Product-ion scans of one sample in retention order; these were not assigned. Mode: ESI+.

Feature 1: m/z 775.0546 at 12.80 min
101.0969/68 102.0678/66 157.1258/81 206.1447/67
215.1623/69 249.1066/62 311.1748/56 313.1990/61
344.2301/54 367.1721/64 371.2508/100 551.4516/56
662.4590/58 715.4235/56 737.5071/70 764.9547/56
771.5268/55 772.5343/59

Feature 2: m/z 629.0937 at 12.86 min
107.9657/41 226.0425/27 255.1552/39 273.1631/33
273.1927/29 286.0109/30 293.0850/25 299.0727/33
438.1906/27 438.7808/32 438.8157/30 445.2721/28
447.2928/29 505.3453/30 553.0095/26 606.5712/33
615.7026/45 629.0901/100

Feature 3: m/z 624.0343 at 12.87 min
331.9537/1 351.9615/1 393.9717/3 413.9776/2
415.9723/2 455.9876/2 475.9935/3 477.9897/5
540.0067/12 541.0082/1 558.0157/3 622.0305/100
624.0359/2

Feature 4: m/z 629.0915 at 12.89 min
157.1193/8 167.1174/7 175.1356/8 223.0669/8
273.1686/8 315.6849/8 342.2190/8 351.2346/7
356.0688/8 380.2577/9 409.2671/12 447.2898/12
496.8309/8 505.3373/7 593.3459/7 621.4318/10
624.9716/8 629.0912/100

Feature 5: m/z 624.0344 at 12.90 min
331.9538/2 351.9596/1 393.9702/3 413.9780/2
415.9739/1 455.9879/2 475.9947/3 477.9896/5
540.0063/11 541.0079/2 558.0166/4 622.0303/100
624.0331/2

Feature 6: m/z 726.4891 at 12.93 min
109.1019/15 131.0742/16 139.0507/15 161.1184/19
186.1224/27 195.0040/15 227.0999/15 255.1659/19
302.2075/15 342.7881/16 371.2412/17 449.2663/25
507.3064/20 520.6428/17 570.9512/15 722.6819/15
723.4805/18 726.4945/100

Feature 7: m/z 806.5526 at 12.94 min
140.0640/5 157.1210/11 169.0164/5 206.1363/7
233.1743/5 331.2433/5 339.8944/5 471.8455/6
475.8311/7 507.0010/5 589.0538/5 724.0576/6
737.5131/6 776.1755/5 788.2708/5 804.2057/6
804.8661/9 806.5527/100

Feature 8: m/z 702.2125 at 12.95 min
149.0453/19 207.0384/17 223.0635/100 225.0442/25
266.9987/26 281.0551/36 285.0067/29 286.0105/16
298.0906/19 299.0615/67 341.0171/32 342.0206/18
355.0702/90 356.0704/45 359.0309/66 371.1021/49
429.0946/25 446.1205/16

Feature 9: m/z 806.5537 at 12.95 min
99.0824/12 157.1210/15 178.1085/8 194.1322/7
206.1329/7 283.2338/9 284.8215/8 286.8323/7
328.9543/7 470.3119/7 512.1854/7 562.3901/9
637.4698/7 720.9920/10 767.2465/8 804.2061/11
804.5355/7 806.5529/100

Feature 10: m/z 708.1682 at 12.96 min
115.0771/25 147.0189/25 175.1301/51 206.1190/25
281.0507/26 286.0105/30 362.0302/25 363.0273/44
371.2296/29 376.0845/31 388.7522/33 410.2748/30
460.8176/29 504.3223/31 563.3770/28 679.4586/25
706.4723/33 708.1656/100

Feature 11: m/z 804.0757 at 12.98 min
115.0727/38 131.1060/43 157.1216/100 175.1369/53
184.0709/45 215.1655/40 216.1786/40 216.9232/45
258.2256/47 273.2089/44 350.9907/47 354.2549/43
389.2506/45 396.2553/43 430.8309/39 460.9500/40
487.3169/50 755.4810/52

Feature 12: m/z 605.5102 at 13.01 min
115.1135/6 133.0870/7 135.1174/8 178.1165/8
184.8891/7 195.0707/6 200.9573/6 228.2020/6
231.1971/7 274.1277/6 283.0899/9 323.2571/48
324.2529/16 602.8907/7 602.9787/7 603.4072/29
603.7390/12 605.5121/100

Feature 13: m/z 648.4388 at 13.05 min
115.0899/9 117.0890/15 233.1712/10 315.1970/14
331.2069/13 379.2404/11 380.7573/10 389.2451/10
389.2717/11 430.2816/11 448.2924/10 467.3086/10
593.6123/9 602.6118/10 621.4159/11 642.6779/11
645.9818/11 648.4413/100

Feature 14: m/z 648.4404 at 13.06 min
117.0929/14 133.0854/10 157.1029/19 186.1234/14
271.1500/9 371.2435/11 395.7520/9 429.7984/9
437.2905/12 496.3246/11 503.2967/9 505.3313/15
553.3597/9 554.3620/10 621.4111/12 622.4247/9
623.0965/10 648.4379/100

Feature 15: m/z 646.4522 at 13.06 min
115.0785/46 163.1480/43 174.9458/59 195.1344/45
218.9267/44 233.1734/73 331.2030/43 342.2187/50
371.2829/43 380.2356/49 389.2505/93 427.2606/60
447.2891/51 496.3257/45 525.1520/50 621.4257/100
642.7731/53 643.4370/93

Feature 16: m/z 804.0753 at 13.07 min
115.0770/80 117.0976/75 166.0871/65 205.1400/75
232.1995/63 235.1597/63 242.9227/74 293.7083/67
313.2106/68 369.7964/68 507.7983/65 520.3379/64
545.3923/75 616.0423/67 679.4630/69 745.8342/100
746.5059/77 783.5385/69

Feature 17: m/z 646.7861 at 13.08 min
117.0902/86 148.0439/49 166.1258/65 186.1224/55
243.1371/52 371.2390/61 380.2452/100 389.2505/68
409.2738/51 409.7712/54 425.1616/99 467.3129/85
487.8401/62 505.3322/53 511.3751/61 612.4161/53
621.4163/52 622.7695/55

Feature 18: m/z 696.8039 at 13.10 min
117.0885/52 157.1274/22 158.9632/23 190.9015/32
285.2538/21 308.8098/24 331.2171/22 345.2132/22
393.4043/22 453.7997/23 496.8353/31 522.5381/24
592.4203/22 636.4673/36 651.4260/33 693.4698/27
694.9542/22 696.7998/100

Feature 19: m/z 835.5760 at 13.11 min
115.0772/12 157.1241/28 158.1262/11 175.1304/22
177.1200/9 207.1404/12 231.2001/11 235.1661/11
291.2275/14 467.3172/9 475.9527/13 547.3655/10
775.6156/9 779.5225/14 779.8655/15 826.1700/13
833.1866/9 835.5755/100

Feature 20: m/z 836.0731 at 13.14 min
115.0748/6 116.9053/7 157.1246/14 177.1182/7
193.1210/7 206.1402/7 429.2906/7 446.2920/7
488.3183/6 496.0271/6 527.3156/7 532.6807/6
597.3702/6 631.1898/8 720.4830/7 759.5357/6
830.9631/8 836.0757/100

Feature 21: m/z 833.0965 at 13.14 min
99.0826/35 157.1228/100 206.1386/45 215.1610/40
235.1590/38 274.2072/48 313.1962/46 411.2299/34
429.2834/43 547.7042/43 577.3877/37 586.4219/34
662.4579/38 746.1354/41 749.0140/40 779.9020/41
784.5353/35 809.8774/39

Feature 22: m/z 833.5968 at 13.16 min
117.1004/33 157.1233/100 173.1501/26 175.1354/27
177.1192/38 215.1612/34 286.8156/24 293.2041/25
294.2069/31 474.3909/27 516.8533/26 578.3651/31
599.5236/33 761.0191/26 779.8575/40 793.2181/28
809.2167/31 830.5864/28

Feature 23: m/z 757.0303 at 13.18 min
134.1014/17 157.1218/13 184.0754/14 221.1293/13
284.8117/12 417.2541/12 447.3027/13 517.3647/13
649.0967/12 679.4609/12 689.5518/13 700.1595/12
701.8140/12 723.5824/12 726.8504/12 755.1887/13
755.5172/25 757.0292/100

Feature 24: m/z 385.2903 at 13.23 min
117.9621/13 131.0830/11 139.0692/9 160.1243/11
177.9940/9 198.8830/13 200.8779/7 210.1095/9
216.9171/10 255.1293/8 269.2296/10 341.1902/8
345.2459/10 373.1757/7 383.2190/9 383.2712/5
383.3157/24 385.2888/100

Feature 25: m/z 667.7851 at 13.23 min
117.0926/18 157.1090/11 165.9229/10 201.9739/11
284.8120/28 321.2425/10 327.2271/12 344.9095/10
389.2415/17 467.3080/12 467.4239/12 545.8663/13
552.3440/12 554.3557/14 554.8632/11 621.4235/16
666.1519/12 667.7863/100

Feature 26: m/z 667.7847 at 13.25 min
117.0892/11 157.1237/12 175.1333/8 187.1522/9
233.1799/12 273.1825/11 284.8114/13 313.2024/11
351.2233/10 361.0078/9 371.2413/8 389.2471/10
409.2646/8 467.3087/9 505.3188/9 563.3748/8
612.4079/10 667.7854/100

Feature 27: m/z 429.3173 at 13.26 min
118.0873/9 119.0843/8 128.9496/10 163.1110/11
177.1291/9 189.0711/9 190.9063/22 224.0085/9
263.1378/10 312.3264/11 314.9770/8 319.3044/8
341.2961/8 380.3994/11 411.3626/10 427.3333/18
427.3411/38 429.3151/100

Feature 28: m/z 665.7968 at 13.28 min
99.0795/44 117.0869/42 175.1353/100 195.1559/36
284.8167/57 292.2288/39 331.2054/36 389.2495/42
409.2858/35 409.7769/38 438.7925/39 468.3119/40
496.3221/82 545.8645/39 563.3760/74 564.3762/44
662.4378/43 663.6797/56

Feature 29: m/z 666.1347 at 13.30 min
113.0597/51 175.1361/51 186.8940/53 293.1899/52
351.2261/100 438.2850/86 447.2860/80 505.3191/54
525.3467/67 545.3626/46 563.3735/55 583.4000/64
583.8812/51 592.4629/50 621.4026/62 642.4348/51
662.7759/72 664.4853/65

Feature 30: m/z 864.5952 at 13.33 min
115.0750/9 157.1230/15 190.9004/10 206.1373/14
215.1627/12 218.9182/10 284.8069/8 294.1966/7
331.2107/8 427.8537/8 560.1224/7 774.4078/7
778.5671/9 785.5507/8 813.9395/10 861.2661/7
862.6837/7 864.5977/100

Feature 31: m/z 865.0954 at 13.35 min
117.0947/10 153.1257/8 175.1299/8 191.9005/9
322.2275/8 371.2392/7 507.2238/9 527.3611/7
548.3423/8 636.9276/8 661.4421/8 729.3510/11
744.9614/8 779.1038/8 809.1919/8 813.8710/13
862.2957/8 865.0943/100

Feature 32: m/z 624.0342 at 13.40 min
331.9557/2 351.9634/1 393.9715/3 413.9770/2
415.9728/2 455.9870/3 457.9831/1 475.9944/3
477.9903/6 540.0065/12 541.0089/2 558.0174/4
622.0308/100 624.0341/2

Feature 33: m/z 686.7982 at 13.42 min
117.0903/31 175.1322/13 190.9045/12 215.1492/12
233.1788/19 322.2109/9 351.2263/13 371.2417/10
390.2650/10 409.2616/10 439.2739/9 505.7835/10
617.5070/9 621.4189/9 633.0234/10 661.4388/9
680.4669/9 686.8006/100

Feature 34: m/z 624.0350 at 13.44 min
289.9458/1 331.9543/2 393.9706/3 413.9777/2
415.9742/2 455.9897/3 475.9963/2 477.9902/5
540.0076/13 541.0098/2 558.0172/4 622.0306/100
624.0336/2

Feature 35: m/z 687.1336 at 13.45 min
118.0858/8 137.1075/8 176.1408/15 190.9016/10
206.1395/8 233.1768/8 380.2560/8 389.2575/8
393.9973/9 409.2694/17 438.7903/11 447.2913/14
467.3223/13 613.4388/8 662.4965/11 679.4447/13
685.4475/17 687.1356/100

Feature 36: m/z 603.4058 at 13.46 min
102.0697/16 144.9843/11 173.1578/9 177.1163/9
206.1446/9 215.1621/9 249.1662/13 255.1546/11
265.1115/9 295.9159/9 300.2970/9 371.2433/11
443.1490/11 574.9234/14 589.0531/14 589.3864/12
600.6003/9 603.4051/100

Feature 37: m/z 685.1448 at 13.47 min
190.9000/66 248.1619/87 291.2112/70 331.2017/75
467.3081/71 496.8259/73 505.3369/64 553.8749/67
612.9111/100 616.1462/75 622.4212/66 650.5570/79
677.6508/79 681.1354/87 681.4609/70 682.1355/80
682.2463/94 682.4740/75

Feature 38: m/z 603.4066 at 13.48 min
116.1169/7 117.0991/9 153.0052/9 157.1290/11
166.0691/7 216.9084/7 234.9827/8 371.2406/9
378.8254/8 400.2663/8 437.1947/8 469.3161/8
554.3713/7 579.6715/8 584.4346/7 603.4063/100

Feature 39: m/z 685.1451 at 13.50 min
117.0862/45 157.1033/48 173.1629/51 175.1332/100
186.1228/86 313.2074/45 352.2405/57 380.2395/72
438.7906/47 467.3257/50 468.3022/65 497.3182/61
569.4723/50 603.4058/61 621.4037/54 644.7222/51
661.7773/46 681.7869/88

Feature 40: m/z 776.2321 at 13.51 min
223.0648/31 224.0664/12 225.0448/15 281.0528/26
285.0087/25 299.0616/39 300.0662/22 301.0559/19
341.0170/25 355.0710/100 356.0714/28 357.0668/14
359.0263/42 360.0320/16 371.1031/30 372.1012/18
373.0892/12 429.0913/23

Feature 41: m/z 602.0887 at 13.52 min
101.0610/61 117.0950/72 151.0962/53 157.1218/53
215.1699/100 273.1697/64 301.2190/63 401.0200/75
403.2869/50 430.2820/59 478.8185/58 480.4311/78
506.3517/49 559.0372/71 599.5043/67 599.5385/57
600.0648/58

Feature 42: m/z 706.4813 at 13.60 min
158.9759/11 186.1225/12 214.1361/11 216.1649/12
233.1727/12 293.1873/11 315.6780/11 379.2408/10
389.2592/11 392.4774/18 458.3349/16 468.3118/18
506.3338/12 563.3691/12 667.4533/11 669.3983/11
681.1218/12 706.4769/100

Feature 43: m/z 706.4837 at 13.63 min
157.1136/6 158.1290/6 175.1343/8 185.1248/6
195.8139/6 215.1484/6 233.1716/6 345.2397/8
370.0616/6 380.2518/6 381.2574/6 409.2623/8
447.2841/7 459.8790/6 495.3201/7 496.3305/9
621.4517/6 706.4839/100

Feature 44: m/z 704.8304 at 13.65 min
99.0782/71 186.1254/100 188.0964/50 244.2964/55
327.2139/50 337.8580/56 355.0705/63 379.2490/53
380.2496/74 409.2770/55 429.2775/76 496.8229/51
554.3684/79 563.4125/54 685.5348/63 700.8062/77
701.1586/82 701.8125/62

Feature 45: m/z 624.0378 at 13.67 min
331.9557/2 351.9624/1 393.9725/3 413.9769/2
415.9736/2 455.9881/2 457.9863/1 475.9945/4
477.9932/6 540.0079/13 541.0118/2 558.0178/5
622.0319/100 624.0366/2

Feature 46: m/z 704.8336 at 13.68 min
175.1326/61 179.1173/51 193.1112/55 214.1456/51
216.9360/52 293.1678/55 298.0850/60 331.2067/63
339.1181/64 361.0182/76 401.9227/55 438.2932/93
467.3140/80 612.9295/55 692.3220/76 701.1512/83
701.4714/100 702.1726/65

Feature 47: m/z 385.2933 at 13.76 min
155.1131/9 197.1785/7 205.1011/6 217.1118/6
218.0776/6 223.1561/8 230.1008/6 247.0670/7
255.0703/6 308.9963/5 311.9454/7 343.1579/6
368.8345/8 383.3203/17 385.2950/100

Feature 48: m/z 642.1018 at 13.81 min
117.0952/8 157.1189/7 173.1557/8 177.1169/7
302.8865/7 345.2415/7 362.7399/7 480.9554/7
512.3351/7 516.3431/8 621.0732/9 623.0768/7
638.5471/7 640.4493/10 642.1030/100

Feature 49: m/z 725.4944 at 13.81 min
108.0838/13 186.1282/13 233.1761/15 234.1831/13
257.2772/12 380.2574/13 389.2476/15 409.7778/17
438.7788/13 439.7924/21 467.3051/12 641.3027/15
661.4604/14 685.4341/27 686.4412/27 720.5607/14
723.5067/20 725.4951/100

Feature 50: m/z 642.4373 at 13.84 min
103.1004/8 158.9639/9 159.1622/9 161.0181/8
232.9869/8 332.2488/9 350.9998/8 371.2357/11
400.2646/8 429.2800/20 457.8084/8 611.4752/9
628.4120/10 633.4059/9 639.9543/10 640.4046/14
642.4356/100

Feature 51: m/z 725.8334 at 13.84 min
101.0594/15 117.0913/26 118.0991/12 184.8898/13
233.1758/11 302.2088/11 321.1981/12 380.2441/17
386.9980/13 389.2479/11 438.2889/11 447.2971/13
467.3045/19 479.0555/13 496.3214/14 497.3397/11
685.4402/17 725.8277/100

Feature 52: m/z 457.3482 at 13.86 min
130.1639/10 158.9689/9 190.8981/8 204.0351/10
274.1333/7 284.1548/11 288.1746/10 292.1239/7
317.1425/15 319.8311/9 366.4089/7 373.1790/8
454.3199/10 455.3320/11 457.3478/100

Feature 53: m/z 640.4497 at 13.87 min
157.1219/89 177.1186/56 215.1645/78 264.1915/64
353.2267/67 391.2586/78 429.2767/80 458.8128/65
507.8377/49 567.9526/49 589.7573/52 612.1254/55
628.0731/100 638.3646/54 638.5204/58

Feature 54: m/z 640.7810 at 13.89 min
115.0736/96 157.1236/100 167.0342/67 175.1327/74
176.0683/67 186.1268/81 206.1380/61 237.1559/62
241.0889/66 314.2034/88 411.2690/69 447.3087/65
487.3211/61 515.8511/82 602.4232/88 603.9091/69
639.1680/61

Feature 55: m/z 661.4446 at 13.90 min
101.0984/13 157.1227/13 173.1518/13 175.1320/14
184.8881/12 235.1557/25 282.8205/15 362.7411/14
390.9429/18 495.2517/12 545.3856/16 642.1152/12
647.4058/13 653.7766/12 656.6905/18 659.4293/14
659.6723/16 661.4447/100

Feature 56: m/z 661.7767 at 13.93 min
142.1628/17 162.0182/16 163.0382/17 185.8854/16
188.9095/16 251.0411/15 342.2119/15 401.2491/15
503.3709/15 552.3242/15 589.2731/18 607.4001/18
623.0944/16 642.0994/25 652.9223/18 656.8388/21
659.5245/18 661.7768/100

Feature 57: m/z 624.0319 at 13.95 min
331.9523/1 351.9615/1 373.9631/1 393.9696/3
413.9760/3 415.9718/2 455.9869/2 475.9914/3
477.9882/5 540.0049/15 541.0051/2 558.0146/4
622.0276/100 624.0342/2

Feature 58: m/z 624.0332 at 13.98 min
247.9349/1 269.9380/2 290.9271/1 331.9544/1
352.9488/1 393.9723/4 413.9779/2 415.9737/2
455.9841/4 457.9846/1 475.9919/3 477.9887/6
478.9870/2 540.0043/14 541.0109/2 558.0157/5
622.0285/100 624.0359/2

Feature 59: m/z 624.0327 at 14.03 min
289.9449/2 292.9233/1 329.9584/1 331.9541/2
351.9586/2 393.9695/3 413.9793/2 415.9704/2
455.9856/3 457.9809/2 475.9947/4 477.9908/5
540.0055/13 541.0101/2 558.0158/4 559.0212/1
622.0301/100 624.0352/3

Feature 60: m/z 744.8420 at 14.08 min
97.8749/14 157.1188/12 186.1219/11 187.1278/11
272.0450/11 351.2398/12 381.2420/11 389.2498/14
409.2664/12 422.8491/12 446.9774/12 463.2805/11
467.2931/13 468.3118/12 505.3369/17 641.4409/11
737.4988/18 744.8372/100

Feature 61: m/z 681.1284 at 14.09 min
241.1575/8 284.8043/8 312.8862/9 355.0470/8
359.8746/10 495.2585/18 497.2998/8 551.3238/8
600.9944/10 607.3730/13 641.0226/8 656.1721/8
661.4461/9 663.4528/21 664.4568/8 666.8034/10
679.4520/13 681.1283/100

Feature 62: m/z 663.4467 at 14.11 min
153.1152/7 158.9628/7 313.1913/7 371.2345/6
383.1333/10 439.2003/30 440.2113/9 495.2618/43
496.2673/19 497.2680/9 551.3270/49 552.3281/8
607.3826/17 608.3843/8 661.4435/82 661.7792/100
661.9406/14 663.4506/21

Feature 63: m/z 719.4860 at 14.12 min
133.0861/17 175.1371/23 215.1569/15 236.1514/16
273.1974/15 340.9643/15 353.2303/15 469.3129/17
497.3379/15 499.2971/16 551.3293/16 609.6441/16
661.4477/27 661.7746/14 699.4598/15 706.4990/21
714.4827/18 719.4855/100

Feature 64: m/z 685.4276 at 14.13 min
115.1079/3 157.0177/3 161.0762/3 237.1299/3
350.2346/2 400.2531/2 404.9946/3 409.2511/3
609.7297/3 611.9029/3 661.4536/3 661.7708/4
662.4213/3 662.7697/2 666.7720/3 677.2192/3
682.4932/3 685.4263/100

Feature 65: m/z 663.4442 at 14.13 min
158.9680/9 184.9817/8 186.1176/9 371.2417/10
383.1322/11 439.1968/32 442.2191/8 495.2594/35
496.2656/19 497.2833/10 551.3141/22 552.3246/22
607.3891/14 660.4435/9 661.4431/90 661.7763/100
661.9404/21 663.4516/32

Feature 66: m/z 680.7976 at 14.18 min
115.0771/19 157.1219/49 184.8744/21 184.8997/26
208.0521/18 231.1987/20 244.1728/21 264.1856/20
306.9448/21 360.2151/22 363.2363/24 429.8068/25
429.8357/21 551.3253/24 607.4334/19 623.4147/20
677.4750/20 680.7991/100

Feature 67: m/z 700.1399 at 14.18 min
118.0963/16 123.9438/22 157.1170/13 158.9652/21
293.7016/14 348.2443/13 362.7299/17 371.2348/17
404.7905/13 410.7665/20 447.3022/16 539.3071/16
545.3508/13 613.4273/13 621.4405/16 625.7275/13
630.9857/15 700.1425/100

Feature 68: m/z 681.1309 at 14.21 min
115.0792/7 157.1161/7 158.9634/6 184.9809/6
206.1415/7 230.0846/7 348.1885/7 351.2292/6
449.7890/7 469.3065/9 487.3275/11 516.3507/7
602.4112/8 670.3244/8 675.5439/7 677.8892/9
679.4647/9 681.1284/100

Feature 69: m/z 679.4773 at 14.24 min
155.1153/100 157.1227/93 226.9538/64 276.9129/66
290.1456/86 420.2726/64 445.1742/86 515.3306/71
529.2160/66 573.8328/82 653.0842/73 661.4366/84
661.4724/78 675.7217/88 676.4601/70 677.4759/77

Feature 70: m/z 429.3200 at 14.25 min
162.0218/8 172.9776/7 175.9639/8 186.0413/11
194.9543/10 226.9504/9 227.0883/8 238.1270/10
243.1376/7 300.2082/9 309.1217/11 311.8711/8
315.1906/8 343.2273/10 427.0645/8 427.3057/27
427.3383/36 429.3194/100

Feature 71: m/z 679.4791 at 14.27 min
156.9496/43 157.1221/100 173.1474/42 177.1215/80
186.1196/36 206.1378/74 216.1629/35 361.0770/59
362.2275/37 429.2831/92 449.3081/45 594.9027/38
602.3821/37 622.0491/43 671.8817/41 676.8069/42
677.4835/82

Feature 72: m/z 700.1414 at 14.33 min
157.1252/17 158.9628/15 162.9776/10 170.0421/9
190.8982/9 215.1608/14 226.9535/13 227.9549/10
257.2059/9 400.7677/9 509.9661/10 534.1238/9
659.2346/12 680.7821/12 681.4559/14 687.4559/11
698.4709/14 700.1434/100

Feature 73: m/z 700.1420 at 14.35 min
117.0924/27 137.1092/12 157.1198/14 158.9609/20
206.1413/14 215.1612/12 226.9526/16 264.1850/12
269.8445/19 355.0708/12 429.2738/12 487.3314/15
594.3965/13 623.4332/13 692.4688/13 693.8888/14
698.4755/20 700.1407/100

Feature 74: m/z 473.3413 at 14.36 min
107.9674/11 108.0419/9 116.0696/8 184.8912/11
196.9173/11 202.1348/6 233.0121/7 236.9970/8
240.9720/8 241.0400/7 274.0015/9 293.8783/9
306.0765/10 367.1522/11 429.1295/11 438.2724/8
471.3621/29 473.3428/100

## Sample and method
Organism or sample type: Homo sapiens
Instrument: maXis
Method: organic extract, maXis
Material: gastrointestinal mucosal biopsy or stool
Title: Human dataset
